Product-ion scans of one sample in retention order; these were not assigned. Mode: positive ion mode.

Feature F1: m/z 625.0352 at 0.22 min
strong (>30%): 622.028
medium (5-30%): 623.032 540.006 280.092
weak (<5%): 558.015 477.990 393.973

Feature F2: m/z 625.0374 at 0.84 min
strong (>30%): 622.029
medium (5-30%): 623.032 540.006
weak (<5%): 558.018 477.990

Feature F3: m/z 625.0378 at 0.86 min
strong (>30%): 622.029
medium (5-30%): 623.032 540.007
weak (<5%): 558.016 477.990

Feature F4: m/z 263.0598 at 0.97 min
strong (>30%): 237.028 219.018 191.023 173.012 146.996 128.986 100.991
medium (5-30%): 255.039 209.034 201.006 183.016 174.991 165.008 145.018 144.959 119.000 110.975
weak (<5%): 162.969 155.027 155.001 116.963 100.967

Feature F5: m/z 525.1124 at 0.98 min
strong (>30%): 309.050 291.039 237.028 219.017
medium (5-30%): 363.061 292.040 282.034 273.028 263.045 255.038 245.034 238.033 220.022 217.038 209.033 201.008 191.023 173.012 128.985
weak (<5%): 310.053 281.054 146.997

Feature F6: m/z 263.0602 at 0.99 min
strong (>30%): 237.029 219.017 191.023 173.012 146.996 128.986 100.991
medium (5-30%): 255.039 238.030 209.032 201.007 183.016 174.993 174.017 165.007 145.017 144.958 110.975
weak (<5%): 162.969 129.989 119.002 100.968

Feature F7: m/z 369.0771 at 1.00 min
strong (>30%): 207.024 135.003
medium (5-30%): 225.034 223.039 205.029 179.029 153.015
weak (<5%): 208.028 197.040 177.035 133.007

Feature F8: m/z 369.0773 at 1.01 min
strong (>30%): 207.024 135.003
medium (5-30%): 225.035 223.039 208.029 205.029 179.029 153.014
weak (<5%): 197.039 177.033 136.007

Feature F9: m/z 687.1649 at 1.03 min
strong (>30%): 363.060 309.050 291.039 237.028
medium (5-30%): 364.064 310.054 292.042 273.029 263.044 255.039 245.034 219.018 191.023 173.012
weak (<5%): 381.070 365.063 217.038 201.009

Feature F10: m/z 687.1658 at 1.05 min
strong (>30%): 363.060 309.050 291.040 237.029 219.018
medium (5-30%): 364.063 310.053 292.042 273.029 263.043 255.040 245.034 217.038 191.022 173.013
weak (<5%): 365.064 281.055 238.033 201.008

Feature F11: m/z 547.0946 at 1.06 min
strong (>30%): 331.030 313.021 259.011 241.000
medium (5-30%): 385.042 319.015 285.019 283.008 277.020 274.001 267.008 261.019 249.009 246.997 238.987 207.025
weak (<5%): 332.035 314.025 292.015 242.005 237.988 168.977

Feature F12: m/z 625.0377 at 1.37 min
strong (>30%): 622.029
medium (5-30%): 623.032 540.006
weak (<5%): 558.018 477.990

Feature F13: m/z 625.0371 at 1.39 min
strong (>30%): 622.029
medium (5-30%): 623.031 540.006
weak (<5%): 558.018 477.989

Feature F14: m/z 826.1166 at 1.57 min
strong (>30%): 622.029 188.069
medium (5-30%): 644.000 623.029 205.098 203.052 146.062
weak (<5%): 624.033 249.057 206.102 189.075

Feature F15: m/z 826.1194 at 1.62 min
strong (>30%): 622.029 188.070
medium (5-30%): 644.002 623.037 206.100 205.096 203.054
weak (<5%): 685.005 249.066 204.057 135.001

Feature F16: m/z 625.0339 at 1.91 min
strong (>30%): 622.029
medium (5-30%): 623.032 540.006
weak (<5%): 558.018 477.990

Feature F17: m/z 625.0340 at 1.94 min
strong (>30%): 622.029
medium (5-30%): 623.032 540.007
weak (<5%): 558.017 477.990

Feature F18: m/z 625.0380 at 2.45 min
strong (>30%): 622.029
medium (5-30%): 623.031 540.006
weak (<5%): 558.016 477.989

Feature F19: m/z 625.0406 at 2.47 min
strong (>30%): 622.029
medium (5-30%): 623.032 540.007
weak (<5%): 558.016 477.990

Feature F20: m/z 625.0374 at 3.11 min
strong (>30%): 622.029
medium (5-30%): 623.031 540.006
weak (<5%): 558.016 477.990

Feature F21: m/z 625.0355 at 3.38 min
strong (>30%): 622.029
medium (5-30%): 623.032 540.007
weak (<5%): 558.016 477.990

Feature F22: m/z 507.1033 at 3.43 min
strong (>30%): 363.060 345.050 309.051 291.039 273.029 237.029 219.018 191.023 173.012
medium (5-30%): 435.081 364.064 292.043 281.054 274.032 263.043 255.037 245.034 235.049 217.038 209.034 201.007 128.986

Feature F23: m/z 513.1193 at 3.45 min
strong (>30%): 279.045 207.024
medium (5-30%): 280.049 208.028 205.029 179.030 135.003
weak (<5%): 225.037

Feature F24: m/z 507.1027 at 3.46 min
strong (>30%): 363.062 309.052 291.039 273.028 245.033 219.018 173.013
medium (5-30%): 435.083 381.068 364.066 345.051 292.042 281.056 263.044 255.040 237.027 217.038 209.033 201.006 191.022 128.985 100.993

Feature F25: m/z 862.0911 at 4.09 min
strong (>30%): 241.070
medium (5-30%): 644.011 622.031 242.070 181.046 135.003
weak (<5%): 243.073

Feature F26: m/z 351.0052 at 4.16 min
strong (>30%): 207.024 135.003
medium (5-30%): 279.045 208.025 179.031
weak (<5%): 136.008

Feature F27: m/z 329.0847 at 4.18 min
strong (>30%): 329.085 257.063
medium (5-30%): 185.044
weak (<5%): 259.074 258.068 191.019 173.018 144.981

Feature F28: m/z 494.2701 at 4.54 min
strong (>30%): 494.268
weak (<5%): 491.760 135.003 120.081

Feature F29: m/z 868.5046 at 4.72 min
strong (>30%): 868.505
weak (<5%): 622.029 135.004

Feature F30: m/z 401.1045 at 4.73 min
strong (>30%): 401.105 329.085
medium (5-30%): 399.346 398.338 330.086 257.064
weak (<5%): 311.074 258.061 239.049

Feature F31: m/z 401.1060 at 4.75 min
strong (>30%): 401.105 329.084
medium (5-30%): 399.342 398.346 330.088 257.062 131.979 115.959

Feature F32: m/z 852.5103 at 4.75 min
strong (>30%): 852.512
weak (<5%): 850.501

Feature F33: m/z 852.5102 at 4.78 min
strong (>30%): 852.510
weak (<5%): 115.036

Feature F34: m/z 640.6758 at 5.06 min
strong (>30%): 136.076
medium (5-30%): 292.126 275.104 195.077 182.099 181.097 169.136 147.045 86.095 70.065
weak (<5%): 507.266 484.570 484.244 421.165 420.222 258.072 197.127 184.075 183.145 181.060 137.080 91.053

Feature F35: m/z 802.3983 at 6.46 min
strong (>30%): 337.274 220.036
medium (5-30%): 556.302 466.131 338.277 250.048 152.070
weak (<5%): 586.316 557.301 430.109 268.058

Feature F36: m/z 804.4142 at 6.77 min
strong (>30%): 339.290 220.037
medium (5-30%): 558.321 340.294 250.047
weak (<5%): 559.324 466.132 430.115 268.057 152.072

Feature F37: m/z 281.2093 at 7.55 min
strong (>30%): 149.023
medium (5-30%): 275.155 257.143 239.133 150.028 121.028
weak (<5%): 147.116

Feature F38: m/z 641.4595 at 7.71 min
strong (>30%): 339.215
medium (5-30%): 639.408 340.219 325.235 229.181

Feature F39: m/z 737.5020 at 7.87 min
strong (>30%): 737.503
medium (5-30%): 184.074
weak (<5%): 437.196 306.283

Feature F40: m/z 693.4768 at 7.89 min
strong (>30%): 693.476
medium (5-30%): 184.074
weak (<5%): 664.452 575.501 363.294 185.076

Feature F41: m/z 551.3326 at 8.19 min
strong (>30%): 551.333
medium (5-30%): 515.354
weak (<5%): 516.361 510.290 509.281 133.083

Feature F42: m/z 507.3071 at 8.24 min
strong (>30%): 507.307
medium (5-30%): 471.330
weak (<5%): 472.333 453.222 377.267 375.175 337.209 319.194

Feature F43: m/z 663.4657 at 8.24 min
strong (>30%): 663.466
medium (5-30%): 184.073

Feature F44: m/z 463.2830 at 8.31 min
strong (>30%): 427.301 375.251 319.222 309.121 145.086
medium (5-30%): 107.086

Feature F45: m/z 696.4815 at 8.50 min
strong (>30%): 184.073
medium (5-30%): 665.458 664.454 367.246 353.267 185.077
weak (<5%): 368.248

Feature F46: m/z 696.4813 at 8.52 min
strong (>30%): 367.246 184.073
medium (5-30%): 665.461 664.458 368.249 353.268 185.078

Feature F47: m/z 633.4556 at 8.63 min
strong (>30%): 633.455 495.406
medium (5-30%): 496.407 184.074
weak (<5%): 618.415 439.301 352.156 341.312 310.308 229.143 198.146 155.105 123.115 109.102

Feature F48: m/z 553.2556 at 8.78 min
strong (>30%): 553.256 550.627
medium (5-30%): 551.633
weak (<5%): 419.185 158.965

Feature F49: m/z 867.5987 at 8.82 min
strong (>30%): 867.600
medium (5-30%): 810.599 606.563 605.555
weak (<5%): 811.596 184.074

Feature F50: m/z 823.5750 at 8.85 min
strong (>30%): 823.577
medium (5-30%): 184.073
weak (<5%): 761.548 125.001

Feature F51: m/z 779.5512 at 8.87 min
strong (>30%): 779.549
medium (5-30%): 184.073
weak (<5%): 521.425

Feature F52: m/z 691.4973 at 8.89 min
strong (>30%): 691.495
medium (5-30%): 184.074

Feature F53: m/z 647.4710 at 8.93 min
strong (>30%): 647.472 184.074
medium (5-30%): 461.364 185.078 146.982
weak (<5%): 585.349 439.381

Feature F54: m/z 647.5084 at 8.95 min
strong (>30%): 184.073
medium (5-30%): 185.076
weak (<5%): 124.999

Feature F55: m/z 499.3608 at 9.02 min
strong (>30%): 499.361
medium (5-30%): 497.356 497.275
weak (<5%): 267.155 137.056

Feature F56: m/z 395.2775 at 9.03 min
strong (>30%): 395.278
medium (5-30%): 303.182 285.240
weak (<5%): 307.221 167.065

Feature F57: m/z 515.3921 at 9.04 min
strong (>30%): 515.392
medium (5-30%): 513.508 512.504 395.276 283.265 256.264
weak (<5%): 307.214 285.246 284.268 276.027 257.268

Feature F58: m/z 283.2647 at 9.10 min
strong (>30%): 172.170 149.132 135.116 121.101 116.108 107.086 97.100 97.067 95.086 93.071 88.077 83.086 81.068 79.056

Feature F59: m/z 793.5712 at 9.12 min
strong (>30%): 793.566 421.291 184.074
medium (5-30%): 422.297 395.277 185.077
weak (<5%): 790.619 606.557 605.554 423.302 396.283 186.076

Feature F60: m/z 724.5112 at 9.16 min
strong (>30%): 184.073
medium (5-30%): 693.484 692.490 421.288 185.077
weak (<5%): 694.487 551.505 148.997

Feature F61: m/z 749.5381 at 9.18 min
strong (>30%): 749.540
medium (5-30%): 605.476 184.073
weak (<5%): 746.600 746.485 606.483 605.543 578.527 577.518 563.433 395.286 381.300 339.286 313.270 195.005

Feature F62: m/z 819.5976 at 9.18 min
strong (>30%): 421.293 184.074
medium (5-30%): 423.304 422.296 186.076 185.076
weak (<5%): 816.635 146.983

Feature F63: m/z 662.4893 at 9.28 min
strong (>30%): 662.488 184.073
medium (5-30%): 185.077

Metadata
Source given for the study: food metagenome
Acquired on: maXis
Preparation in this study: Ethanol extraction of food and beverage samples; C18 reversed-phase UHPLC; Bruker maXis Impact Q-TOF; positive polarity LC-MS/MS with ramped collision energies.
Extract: ethanol
Method: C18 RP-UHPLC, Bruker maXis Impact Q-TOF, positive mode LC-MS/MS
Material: food and beverage
Title: Global Foodomics dataset 3500
Repository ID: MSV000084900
